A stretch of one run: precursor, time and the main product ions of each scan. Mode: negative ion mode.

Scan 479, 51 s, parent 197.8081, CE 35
160.8418,0.371|162.8388,1.000|197.8077,0.318

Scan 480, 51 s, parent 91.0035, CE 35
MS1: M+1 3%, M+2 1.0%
55.1848,1.000

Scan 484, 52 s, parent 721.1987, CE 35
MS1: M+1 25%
59.0134,0.024|89.0240,0.038|179.0553,0.043|217.0298,0.040|
322.0422,0.024|341.1087,0.326|377.0858,0.117|378.0886,0.091|
379.0823,1.000|380.0019,0.037

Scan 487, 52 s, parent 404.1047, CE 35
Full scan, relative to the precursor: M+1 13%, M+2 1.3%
50.9008,0.015|61.9881,1.000|77.9587,0.018|78.9585,0.025|
158.9248,0.027|170.0096,0.015|204.1478,0.018|211.0681,0.017|
360.3865,0.018|383.1995,0.017

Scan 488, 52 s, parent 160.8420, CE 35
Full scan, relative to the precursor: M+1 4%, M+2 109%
57.9275,0.064|61.9879,0.091|62.9797,0.075|92.9277,0.748|
94.0393,0.077|142.0891,0.062|148.8580,0.070|160.8417,1.000

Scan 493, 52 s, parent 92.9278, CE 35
51.3645,0.143|59.8301,0.171|62.6981,0.143|69.2142,0.148|
71.1519,0.140|71.2508,0.138|82.4324,0.170|83.8916,0.137|
84.8394,0.148|92.9276,1.000

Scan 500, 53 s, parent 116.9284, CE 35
73.0290,0.051|89.0902,0.020|99.9255,1.000|100.0691,0.018|
116.9282,0.782

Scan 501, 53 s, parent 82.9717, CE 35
50.5205,1.000|59.4354,0.919|59.7917,0.979|73.2638,0.840

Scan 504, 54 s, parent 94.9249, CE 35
55.6355,0.275|64.5478,0.287|68.9009,0.276|75.3302,0.240|
76.0342,0.265|94.9246,1.000

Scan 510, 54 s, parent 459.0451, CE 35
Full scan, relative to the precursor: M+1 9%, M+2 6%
85.0708,0.119|92.0906,0.113|92.9592,0.140|103.8835,0.115|
107.0691,0.103|116.9280,1.000|189.2211,0.117|213.2072,0.139

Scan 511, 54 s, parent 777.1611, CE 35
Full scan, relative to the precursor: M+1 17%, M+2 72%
57.8972,0.641|92.9275,0.761|149.9924,0.854|150.0010,1.000|
150.0087,0.710|220.8442,0.666|245.8083,0.700|267.0049,0.765|
464.7769,0.683|586.2650,0.662

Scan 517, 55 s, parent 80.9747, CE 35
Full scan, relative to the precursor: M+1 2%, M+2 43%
67.5496,1.000|70.1480,0.943|74.8928,0.990

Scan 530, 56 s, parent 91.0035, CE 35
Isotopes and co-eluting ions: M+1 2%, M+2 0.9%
50.9556,1.000|74.2427,0.928

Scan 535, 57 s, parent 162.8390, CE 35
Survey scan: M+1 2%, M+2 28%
58.3677,0.105|60.7359,0.165|65.8743,0.112|68.4615,0.103|
94.9245,0.439|105.0580,0.115|135.7999,0.121|148.6692,0.116|
162.8387,1.000

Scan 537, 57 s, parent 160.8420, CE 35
84.9267,0.097|92.9278,0.573|103.8672,0.100|122.0757,0.107|
160.8418,1.000

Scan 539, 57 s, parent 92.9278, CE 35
59.5287,0.737|62.4261,0.716|64.0877,0.726|65.4454,0.799|
69.1586,0.689|70.2227,0.755|74.1486,0.670|92.9278,1.000

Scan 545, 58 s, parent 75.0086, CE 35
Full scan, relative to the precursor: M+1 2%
56.6566,0.119|75.0084,1.000

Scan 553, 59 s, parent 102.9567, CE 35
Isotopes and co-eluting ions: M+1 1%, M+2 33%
55.8599,0.837|56.0470,0.853|59.6603,0.894|64.4607,0.875|
71.1748,0.886|84.2470,0.995|86.3270,1.000

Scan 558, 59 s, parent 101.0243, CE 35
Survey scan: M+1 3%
65.0539,0.891|75.9069,0.934|86.0804,0.903|89.9990,1.000

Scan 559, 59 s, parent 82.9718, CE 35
53.0404,0.874|59.4451,0.982|64.1864,1.000|67.3887,0.885|
71.1474,0.937|75.2296,0.916|77.0864,0.895

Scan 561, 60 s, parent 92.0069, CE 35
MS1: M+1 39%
55.4406,0.885|57.6823,0.999|63.2414,0.893|76.9041,1.000|
81.3708,0.896

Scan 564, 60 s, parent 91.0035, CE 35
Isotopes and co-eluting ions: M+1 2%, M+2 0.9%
55.3043,0.858|55.3469,0.924|58.5491,0.861|58.7193,0.846|
58.9432,0.849|71.1984,0.934|75.1771,0.968|78.0974,0.921|
80.9233,1.000

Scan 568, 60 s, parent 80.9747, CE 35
51.1639,1.000|56.7195,0.969|57.6857,0.889|68.6190,0.852|
76.4797,0.973

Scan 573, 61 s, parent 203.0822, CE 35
101.0239,0.276|123.8775,1.000|124.9695,0.076|145.0136,0.220|
158.8457,0.233|159.8543,0.095|164.9503,0.077|166.8328,0.201|
166.9957,0.157|175.0931,0.084

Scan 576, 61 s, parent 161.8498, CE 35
70.0189,0.785|72.9739,0.786|98.1009,1.000|127.9855,0.853|
134.1496,0.891

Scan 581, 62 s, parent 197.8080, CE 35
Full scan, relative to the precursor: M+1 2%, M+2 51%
61.9881,0.022|91.9118,0.017|103.9199,0.019|107.9068,0.014|
135.9016,0.014|160.8417,0.390|162.8388,1.000|197.8077,0.312

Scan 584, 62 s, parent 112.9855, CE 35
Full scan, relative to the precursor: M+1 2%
68.9955,1.000|112.9853,0.018

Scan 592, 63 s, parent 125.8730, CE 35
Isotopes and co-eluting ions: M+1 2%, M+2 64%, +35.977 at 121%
56.6248,0.820|58.1709,0.982|60.5585,0.868|69.4396,0.977|
78.6874,0.933|90.5679,1.000|118.5932,0.887

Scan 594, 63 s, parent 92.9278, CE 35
50.3357,0.806|53.6577,0.957|60.3971,0.933|65.6928,1.000|
65.8626,0.915

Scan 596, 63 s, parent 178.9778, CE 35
90.9979,0.736|91.9609,0.146|95.0604,0.157|118.0759,0.142|
134.9876,1.000|149.9898,0.178|150.0039,0.229

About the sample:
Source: Vibrio cholerae
Acquired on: Thermo Fusion Orbitrap
Strain: N16961 background
Method: rp neg
Material: bacterial cells
Sample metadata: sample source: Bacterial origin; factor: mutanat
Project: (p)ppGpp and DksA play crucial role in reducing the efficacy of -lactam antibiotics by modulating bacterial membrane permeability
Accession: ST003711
